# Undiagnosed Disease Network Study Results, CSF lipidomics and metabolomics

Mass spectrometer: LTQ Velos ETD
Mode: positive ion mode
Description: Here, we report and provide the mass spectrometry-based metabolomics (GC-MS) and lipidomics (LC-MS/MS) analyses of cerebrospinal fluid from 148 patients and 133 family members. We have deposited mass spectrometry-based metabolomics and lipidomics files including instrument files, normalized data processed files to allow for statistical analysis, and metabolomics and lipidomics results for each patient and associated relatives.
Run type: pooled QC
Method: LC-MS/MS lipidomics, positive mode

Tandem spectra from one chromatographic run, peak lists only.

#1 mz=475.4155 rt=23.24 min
>60%: m/z 419.306
5-25%: m/z 289.189
<5%: m/z 457.435; 167.098; 303.117; 148.946; 317.270

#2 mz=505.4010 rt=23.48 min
>60%: m/z 407.274; 487.322; 497.020
25-60%: m/z 445.418; 447.166; 488.352
5-25%: m/z 417.202; 408.309; 283.093; 421.066; 470.103; 431.252; 385.390; 375.196; 280.977; 446.359; 282.130; 469.252; 461.292; 428.302; 448.354; 299.029; 420.238; 173.195; 253.136; 459.432; 423.196; 271.135

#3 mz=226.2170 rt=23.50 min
>60%: m/z 100.090; 167.131; 166.115
5-25%: m/z 208.131; 168.182; 150.171; 123.146; 169.203; 209.235; 155.193; 140.127; 165.119; 72.087
<5%: m/z 126.158; 127.156; 122.160; 143.150

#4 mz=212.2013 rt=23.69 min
>60%: m/z 100.131; 141.135; 152.157
25-60%: m/z 153.190; 194.237; 123.115
5-25%: m/z 195.155; 127.169; 170.174; 166.202; 193.218; 184.171; 150.146; 114.149; 124.167; 138.161
<5%: m/z 168.208; 58.011; 142.132; 113.130

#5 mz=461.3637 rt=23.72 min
>60%: m/z 289.110; 303.133; 141.123
25-60%: m/z 155.125; 99.063; 85.096; 307.179; 321.186
5-25%: m/z 443.308; 148.986; 401.345; 83.098; 403.081
<5%: m/z 452.953; 444.315

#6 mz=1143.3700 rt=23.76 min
>60%: m/z 952.207; 881.696; 1125.695; 976.535
25-60%: m/z 526.112; 1126.792; 1124.904; 1092.926; 915.486; 1098.110; 1104.872; 1115.205; 633.591; 1111.200; 1082.955; 999.157; 466.335; 639.366; 695.639
5-25%: m/z 1085.620; 789.469; 1070.109; 1095.020; 1104.154; 586.578; 1058.851; 856.091; 887.425

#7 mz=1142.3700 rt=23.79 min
>60%: m/z 797.618; 1124.320; 1082.916; 799.760; 1057.193; 811.395; 970.158
25-60%: m/z 1100.973; 858.643; 1041.383; 859.541; 1094.721; 405.483; 1060.076
5-25%: m/z 994.798; 1079.120; 807.646; 1111.980; 1060.715; 1026.749; 971.682; 552.271; 821.551; 938.867; 886.951; 340.346; 1044.337

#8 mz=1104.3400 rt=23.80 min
>60%: m/z 1055.307
5-25%: m/z 1054.356
<5%: m/z 237.028

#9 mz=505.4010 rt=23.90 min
>60%: m/z 496.878; 487.397
25-60%: m/z 488.413; 497.524; 445.203; 447.226
5-25%: m/z 469.321; 417.299; 281.204; 283.052; 477.411; 448.335; 443.451; 449.453; 446.220; 421.219; 470.134; 301.119; 463.402; 282.113; 405.263; 235.278; 253.114; 355.167; 416.192; 393.249; 431.359; 267.223

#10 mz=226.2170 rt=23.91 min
>60%: m/z 226.213
5-25%: m/z 166.097; 100.120; 167.182; 141.127; 168.213; 208.139
<5%: m/z 150.134; 209.143; 184.159; 127.130; 155.174

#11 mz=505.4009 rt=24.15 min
>60%: m/z 487.329; 496.966; 407.234
25-60%: m/z 488.357; 445.246; 447.295
5-25%: m/z 469.199; 408.294; 429.294; 417.222; 470.237; 431.122; 463.213; 427.382; 123.073; 391.163; 375.171; 459.365; 379.276; 319.205; 355.068; 432.152; 252.990; 461.234; 448.461; 361.223; 443.330; 378.108

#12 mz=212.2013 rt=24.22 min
>60%: m/z 141.127
25-60%: m/z 152.159; 153.174; 195.241
5-25%: m/z 154.200; 166.183; 108.131; 169.195; 165.210
<5%: m/z 193.169; 58.063; 129.101; 138.138; 171.166

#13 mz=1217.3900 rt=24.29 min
>60%: m/z 1177.054; 1157.786; 1159.559; 1176.054; 1028.812
25-60%: m/z 1067.725; 1082.007; 1132.260; 1199.956; 1179.886; 1131.504; 1199.149; 882.609; 817.795; 1162.633; 939.382; 1031.461; 1045.749
5-25%: m/z 556.518; 1105.064; 864.920; 836.912; 1047.719; 525.810

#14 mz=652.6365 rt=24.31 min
>60%: m/z 635.568; 634.613
25-60%: m/z 594.394
5-25%: m/z 297.317; 592.295; 309.283; 617.633; 342.417; 565.531; 633.750; 632.413; 622.436; 305.274; 564.324; 396.388; 353.263; 616.566; 567.492; 409.464; 607.356; 517.171; 423.265; 471.007; 534.715; 636.409
<5%: m/z 359.027; 566.857; 595.318

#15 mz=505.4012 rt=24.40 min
>60%: m/z 505.408
25-60%: m/z 496.892
5-25%: m/z 487.483; 447.151; 488.411; 497.500; 444.851; 460.992; 417.297
<5%: m/z 429.181; 469.403; 463.374; 486.707; 407.379; 443.458; 448.257; 421.114; 470.325; 267.214; 283.320; 365.657; 464.283; 351.187; 411.486; 289.252; 309.226; 393.128; 431.269

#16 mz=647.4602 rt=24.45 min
>60%: m/z 647.462
5-25%: m/z 441.294
<5%: m/z 347.179; 591.399; 442.297; 385.231; 403.242; 147.118; 189.165; 592.403; 291.116

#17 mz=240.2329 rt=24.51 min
>60%: m/z 181.169
25-60%: m/z 180.110
5-25%: m/z 141.101; 164.191; 223.178; 222.169; 182.226; 154.109; 155.089; 198.219; 194.073; 169.183
<5%: m/z 152.183; 136.179

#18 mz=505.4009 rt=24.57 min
>60%: m/z 505.407
25-60%: m/z 497.015; 487.395
5-25%: m/z 488.367; 445.258; 447.272; 420.969; 461.345
<5%: m/z 448.218; 463.230; 464.105; 253.090; 375.210; 443.167; 405.250; 333.243; 386.923; 317.131; 462.294; 389.305; 431.254; 313.361; 395.397; 355.044; 299.281; 282.288; 473.266; 437.163

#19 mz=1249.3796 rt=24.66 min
>60%: m/z 237.080
5-25%: m/z 238.081; 223.065; 225.044
<5%: m/z 207.069; 163.061; 281.049

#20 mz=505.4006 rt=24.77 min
>60%: m/z 487.473; 496.775; 488.373; 497.552
25-60%: m/z 445.272; 447.310; 431.229
5-25%: m/z 446.314; 405.361; 253.107; 361.059; 343.260; 378.433; 429.250; 470.313; 461.395; 420.120; 442.806; 391.259; 448.717; 407.270; 373.287; 486.466; 313.229; 387.220; 469.313; 411.306; 243.228

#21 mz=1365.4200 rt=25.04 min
>60%: m/z 1347.292; 1307.955; 1290.715
25-60%: m/z 1101.801; 1279.830; 1304.674; 919.801; 1348.237; 807.076; 1215.984; 1175.291; 1048.311; 1305.352; 618.546; 1280.982; 1302.419
5-25%: m/z 1166.303; 1019.190; 819.747; 1182.249; 891.771; 771.783; 948.005; 1285.043; 1303.702; 845.631; 1121.196; 497.374

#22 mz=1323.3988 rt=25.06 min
>60%: m/z 237.080
5-25%: m/z 238.081; 223.064; 239.076; 1289.040; 152.910; 870.335; 212.848; 901.076; 310.853; 897.130; 274.203; 355.234; 491.045; 953.402; 322.344; 91.083; 475.929
<5%: m/z 795.696; 90.992; 100.048

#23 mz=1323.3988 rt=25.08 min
>60%: m/z 237.080
5-25%: m/z 223.064; 238.081; 163.062; 311.098
<5%: m/z 691.894; 277.967; 1181.408; 98.892; 338.364; 405.896; 1216.891; 790.026; 882.037; 417.718; 344.133

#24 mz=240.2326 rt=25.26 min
>60%: m/z 100.137
25-60%: m/z 180.147
5-25%: m/z 141.121; 164.096; 222.123; 223.197; 154.170; 136.142; 140.172; 198.142; 183.203; 194.203; 83.114
<5%: m/z 142.150; 168.010; 150.193; 143.063

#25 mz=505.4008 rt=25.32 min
>60%: m/z 487.331; 496.828
25-60%: m/z 488.374; 445.131; 447.213; 497.438; 469.375
5-25%: m/z 416.926; 431.277; 283.023; 461.153; 253.083; 355.137; 446.282; 420.183; 341.159; 428.092; 462.427; 403.299; 377.202; 389.185; 448.134; 470.255; 457.355; 221.158; 417.961; 421.214; 442.924

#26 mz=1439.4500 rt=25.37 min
>60%: m/z 1421.308
25-60%: m/z 1289.443; 1357.994; 1071.089; 1374.359; 1089.870; 1322.587; 1392.298; 1365.361; 1082.264
5-25%: m/z 1385.996; 1402.021; 1018.471; 1422.106; 1310.115; 1371.678; 702.343; 1409.052

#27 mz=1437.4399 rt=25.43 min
>60%: m/z 1419.260; 1352.246; 1377.419
25-60%: m/z 1418.296; 1375.061; 1420.450; 1405.968; 1364.007
5-25%: m/z 1323.359; 1304.943; 1401.866; 1396.286; 1371.968; 557.627; 1414.886; 1353.013; 1294.262; 1392.971; 1378.498; 1236.259; 1089.977; 778.527; 1407.142; 994.020; 1388.936; 1381.160; 1008.676; 1095.941

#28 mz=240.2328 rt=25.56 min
>60%: m/z 181.177
25-60%: m/z 180.125; 141.102; 164.185
5-25%: m/z 223.178; 222.195; 155.170; 123.152; 142.060; 183.229; 169.178; 140.165; 168.197; 136.165
<5%: m/z 170.102; 194.144; 114.143; 124.115; 195.851; 152.148

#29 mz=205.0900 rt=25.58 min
>60%: m/z 149.044
25-60%: m/z 164.048
5-25%: m/z 145.126; 163.168; 134.131; 187.990
<5%: m/z 123.105

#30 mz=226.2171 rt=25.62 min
>60%: m/z 226.216
5-25%: m/z 166.100; 167.174; 141.133; 208.210
<5%: m/z 150.098; 123.138; 209.261; 140.178; 180.196; 127.140; 185.070; 126.128; 152.151

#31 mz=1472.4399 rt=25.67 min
>60%: m/z 1423.441
25-60%: m/z 1422.719
5-25%: m/z 1421.961; 1201.410
<5%: m/z 1420.880; 1200.496; 1127.333

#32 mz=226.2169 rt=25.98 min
>60%: m/z 226.221
5-25%: m/z 166.117; 167.163; 86.118; 100.126; 150.158; 168.199
<5%: m/z 123.158; 208.122; 184.164; 209.243; 165.146; 154.187; 180.167; 144.122

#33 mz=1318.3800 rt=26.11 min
>60%: m/z 1300.066; 1258.132; 1301.235
25-60%: m/z 1282.103; 1233.246; 1231.278; 949.014; 1267.087; 1260.724; 649.055; 955.579; 1259.695; 1244.583; 1084.068
5-25%: m/z 1168.788; 1012.454; 1135.883; 894.520; 653.460; 1282.949; 832.780; 509.584; 1230.289; 1129.834; 1242.341; 1011.242; 1036.848; 1223.019

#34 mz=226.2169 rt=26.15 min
>60%: m/z 226.220
5-25%: m/z 166.111; 100.116; 167.160; 86.120; 141.144; 168.202
<5%: m/z 208.226; 184.215; 209.209; 155.173; 136.148

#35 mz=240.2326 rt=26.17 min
>60%: m/z 240.234
5-25%: m/z 181.181; 180.131
<5%: m/z 222.203; 141.127; 154.194; 183.218; 155.126; 169.206

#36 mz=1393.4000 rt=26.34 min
>60%: m/z 1375.229; 1333.207; 1298.302
25-60%: m/z 1307.926; 1235.316; 1360.805; 799.633; 797.918; 1057.365; 1383.732; 1243.634; 863.829; 1273.763; 1175.053; 1330.239; 1371.969
5-25%: m/z 1125.063; 1249.085; 1067.916; 1375.879; 1066.963; 1326.317; 1358.899; 1354.734; 1349.885; 1247.466; 1251.471; 1390.151

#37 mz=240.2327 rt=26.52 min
>60%: m/z 100.098; 181.153
25-60%: m/z 141.143; 180.147
5-25%: m/z 164.170; 223.149; 154.190; 86.072; 222.127; 183.215; 198.195; 123.112; 168.138

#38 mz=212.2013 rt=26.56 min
>60%: m/z 100.132
25-60%: m/z 152.155; 153.179
5-25%: m/z 195.205; 194.204; 154.162; 127.118; 58.059; 169.201; 155.169; 193.161; 138.158; 136.129; 108.067
<5%: m/z 142.074; 128.152; 166.089; 114.113; 83.069; 113.134; 109.111

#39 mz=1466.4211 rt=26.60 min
>60%: m/z 1449.307; 1450.132
25-60%: m/z 1407.179; 1316.814; 1334.917; 1416.362; 1422.613; 1382.870; 1410.648; 1273.260; 1437.599; 1345.968; 1132.062; 1428.945; 1339.804
5-25%: m/z 1418.180; 1378.719; 1379.395; 814.438; 1361.507; 1324.939; 1374.781; 1087.083; 967.569; 1251.276; 1209.547; 1207.366; 1243.508

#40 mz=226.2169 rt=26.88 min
>60%: m/z 166.106; 100.105; 167.195; 86.097
25-60%: m/z 141.121; 168.211
5-25%: m/z 208.222; 150.195; 209.142; 123.123; 140.145; 184.188
<5%: m/z 155.192; 126.162; 165.202; 143.182

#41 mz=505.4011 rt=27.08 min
>60%: m/z 488.231
25-60%: m/z 487.310; 496.862
5-25%: m/z 445.227; 253.001; 497.503; 446.544; 447.279; 283.156
<5%: m/z 281.123; 379.355; 488.972; 459.439; 355.071; 393.284; 375.275; 280.270; 469.276

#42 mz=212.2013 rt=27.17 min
>60%: m/z 141.129; 152.185
25-60%: m/z 153.182; 194.215; 154.155
5-25%: m/z 155.155; 122.162; 136.166; 124.134; 58.087; 179.200; 166.196
<5%: m/z 115.872; 184.224; 135.134; 150.160; 68.991; 177.170; 114.147

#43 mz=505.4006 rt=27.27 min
>60%: m/z 497.081
25-60%: m/z 447.257; 487.219; 488.197; 445.137
5-25%: m/z 253.127; 496.090; 446.105; 417.198; 448.191; 392.826; 405.382; 374.960; 283.059; 337.271; 355.081; 373.769; 425.119; 429.283; 235.230; 444.200; 420.951; 359.138; 391.339; 428.238; 489.040; 459.376; 463.322

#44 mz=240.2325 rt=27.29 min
>60%: m/z 100.118; 181.182
25-60%: m/z 180.144; 164.182
5-25%: m/z 223.177; 222.256; 169.183; 155.203
<5%: m/z 194.238

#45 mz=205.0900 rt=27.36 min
>60%: m/z 149.021
25-60%: m/z 187.168
5-25%: m/z 164.064; 145.074; 147.060
<5%: m/z 188.169; 120.118

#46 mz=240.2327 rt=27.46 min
>60%: m/z 181.184; 100.130
25-60%: m/z 180.139
5-25%: m/z 141.078; 164.150; 223.195; 154.158; 222.197; 182.179; 155.194; 198.222; 169.158

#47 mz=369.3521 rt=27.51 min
>60%: m/z 243.209; 287.261; 161.156
25-60%: m/z 233.233; 259.250; 203.169; 135.108; 257.202; 147.099; 189.171; 273.236; 175.138; 215.194; 149.103; 229.188; 219.248
5-25%: m/z 247.263; 217.171; 205.191; 163.157; 179.210; 313.318; 245.203; 285.255; 299.234; 201.165; 109.103; 165.177

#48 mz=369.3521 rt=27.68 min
>60%: m/z 243.193; 233.243; 161.126; 287.251
25-60%: m/z 135.070; 259.207; 257.199; 203.148; 147.099; 189.162; 273.238; 175.162; 215.257; 229.203; 149.119; 219.145
5-25%: m/z 247.216; 217.152; 205.208; 313.284; 285.336; 163.150; 179.171; 271.200; 201.152; 165.149; 121.107; 245.217

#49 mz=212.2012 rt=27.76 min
>60%: m/z 212.198
5-25%: m/z 141.125; 152.190; 153.165; 154.178; 123.163
<5%: m/z 195.222; 194.250; 108.116; 136.129; 137.180; 124.063; 114.109; 70.094; 151.174

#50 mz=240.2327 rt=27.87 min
>60%: m/z 100.139; 181.192
25-60%: m/z 180.112
5-25%: m/z 141.187; 223.188; 164.133; 86.083; 222.169; 123.088; 154.126; 183.152; 198.151; 155.191
<5%: m/z 140.178; 194.147; 72.100; 208.234

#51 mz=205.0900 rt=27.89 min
>60%: m/z 149.014
5-25%: m/z 147.032; 187.172; 145.158; 177.211; 163.989
<5%: m/z 188.136; 123.154
